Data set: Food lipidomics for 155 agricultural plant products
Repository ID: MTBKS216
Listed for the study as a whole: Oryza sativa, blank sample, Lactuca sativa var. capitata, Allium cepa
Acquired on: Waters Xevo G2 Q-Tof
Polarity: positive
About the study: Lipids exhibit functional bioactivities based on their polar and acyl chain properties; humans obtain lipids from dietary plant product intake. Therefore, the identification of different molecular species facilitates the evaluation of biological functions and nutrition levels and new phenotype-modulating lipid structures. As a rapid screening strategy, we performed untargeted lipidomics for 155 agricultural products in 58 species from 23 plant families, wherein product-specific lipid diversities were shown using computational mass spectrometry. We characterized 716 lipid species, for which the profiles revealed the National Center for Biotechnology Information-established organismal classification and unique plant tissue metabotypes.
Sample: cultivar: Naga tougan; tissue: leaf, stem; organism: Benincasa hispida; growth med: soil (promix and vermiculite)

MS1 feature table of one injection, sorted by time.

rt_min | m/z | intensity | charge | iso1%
6.84 | 392.2836 | 4.4e2 | - | -
6.84 | 689.4876 | 4.1e2 | - | -
6.84 | 301.2193 | 3.9e2 | - | -
6.85 | 470.4921 | 1.6e3 | 1 | 33
6.85 | 892.5259 | 7.9e2 | - | -
6.85 | 163.1478 | 5.6e2 | - | -
6.85 | 721.6245 | 5.5e2 | - | -
6.85 | 1470.9520 | 4.6e2 | - | -
6.85 | 327.3025 | 4.0e2 | - | -
6.85 | 207.1586 | 3.5e2 | - | -
6.86 | 609.6132 | 1.8e3 | - | -
6.86 | 1438.9686 | 1.3e3 | - | -
6.86 | 535.5016 | 9.7e2 | - | -
6.86 | 610.6044 | 9.4e2 | - | -
6.86 | 710.4797 | 9.2e2 | - | -
6.86 | 1447.9570 | 8.4e2 | - | -
6.86 | 910.7558 | 5.5e2 | - | -
6.86 | 910.7353 | 5.5e2 | - | -
6.86 | 217.1966 | 4.9e2 | - | -
6.86 | 856.5306 | 4.6e2 | - | -
6.86 | 1010.8359 | 4.3e2 | - | -
6.86 | 597.4915 | 3.8e2 | - | -
6.86 | 896.5439 | 3.8e2 | - | -
6.86 | 737.6029 | 3.6e2 | - | -
6.86 | 855.5062 | 3.6e2 | - | -
6.87 | 1447.9802 | 1.1e3 | - | -
6.87 | 909.2518 | 5.8e2 | - | -
6.87 | 167.0339 | 5.6e2 | - | -
6.87 | 783.5847 | 5.4e2 | - | -
6.87 | 824.6793 | 4.3e2 | - | -
6.88 | 893.5397 | 1.6e3 | - | -
6.88 | 690.5086 | 1.1e3 | - | -
6.88 | 908.2675 | 6.2e2 | - | -
6.88 | 898.7203 | 6.2e2 | - | -
6.88 | 594.4868 | 5.0e2 | - | -
6.89 | 690.4997 | 8.9e2 | - | -
6.89 | 782.5599 | 8.1e2 | - | -
6.89 | 812.6743 | 6.3e2 | - | -
6.89 | 901.0118 | 5.3e2 | - | -
6.89 | 554.4397 | 4.6e2 | - | -
6.89 | 536.4902 | 4.2e2 | - | -
6.89 | 671.4691 | 3.5e2 | - | -
6.89 | 906.7696 | 3.4e2 | - | -
6.91 | 906.2673 | 1.0e3 | - | -
6.91 | 1034.8320 | 1.0e3 | - | -
6.91 | 552.4273 | 7.0e2 | - | -
6.91 | 781.5585 | 5.9e2 | - | -
6.91 | 895.5229 | 4.0e2 | - | -
6.91 | 886.7297 | 3.6e2 | - | -
6.92 | 970.5289 | 1.5e3 | 1 | 77
6.92 | 485.7635 | 1.3e3 | 2 | 90
6.92 | 296.2581 | 9.9e2 | - | -
6.92 | 1448.9709 | 9.4e2 | 1 | 43
6.92 | 1035.8182 | 6.9e2 | - | -
6.92 | 1462.9928 | 6.8e2 | - | -
6.92 | 786.5746 | 4.3e2 | - | -
6.93 | 829.7027 | 1.5e3 | 1 | 68
6.93 | 886.6189 | 8.1e2 | - | -
6.93 | 1011.7613 | 4.9e2 | - | -
6.93 | 974.5365 | 4.2e2 | - | -
6.93 | 125.1097 | 4.0e2 | - | -
6.93 | 690.6826 | 4.0e2 | - | -
6.93 | 279.1548 | 3.4e2 | - | -
6.94 | 574.5472 | 1.3e3 | - | -
6.94 | 747.5960 | 5.5e2 | - | -
6.94 | 812.6403 | 4.6e2 | - | -
6.94 | 575.5642 | 3.9e2 | - | -
6.95 | 902.0246 | 1.2e3 | 1 | 58
6.95 | 924.7079 | 9.9e2 | - | -
6.95 | 1438.9985 | 8.2e2 | - | -
6.95 | 695.6106 | 6.6e2 | - | -
6.95 | 901.5159 | 6.3e2 | - | -
6.95 | 554.4488 | 5.9e2 | - | -
6.95 | 712.5013 | 4.4e2 | - | -
6.95 | 716.5263 | 4.2e2 | - | -
6.95 | 899.7234 | 4.0e2 | - | -
6.95 | 722.7070 | 3.5e2 | - | -
6.96 | 898.7330 | 5.6e2 | - | -
6.97 | 807.5542 | 1.0e3 | - | -
6.97 | 809.5568 | 5.5e2 | - | -
6.98 | 188.9565 | 1.2e3 | - | -
6.98 | 893.5629 | 7.5e2 | - | -
6.98 | 689.4896 | 6.6e2 | - | -
6.98 | 975.8098 | 4.7e2 | - | -
6.98 | 183.1498 | 4.4e2 | - | -
6.98 | 156.1395 | 4.3e2 | - | -
6.98 | 1469.9193 | 3.6e2 | - | -
6.99 | 887.6976 | 5.2e2 | - | -
6.99 | 690.4904 | 4.8e2 | - | -
6.99 | 887.7530 | 4.1e2 | - | -
6.99 | 1060.8219 | 3.7e2 | - | -
6.99 | 1052.8768 | 3.3e2 | - | -
7.00 | 757.5544 | 5.5e2 | - | -
7.00 | 720.7055 | 4.9e2 | - | -
7.00 | 1470.9565 | 3.5e2 | - | -
7.01 | 520.5173 | 1.4e3 | 1 | 14
7.01 | 697.6319 | 9.2e2 | - | -
7.01 | 111.0943 | 5.2e2 | - | -
7.01 | 778.5423 | 4.5e2 | - | -
7.01 | 760.5755 | 4.1e2 | - | -
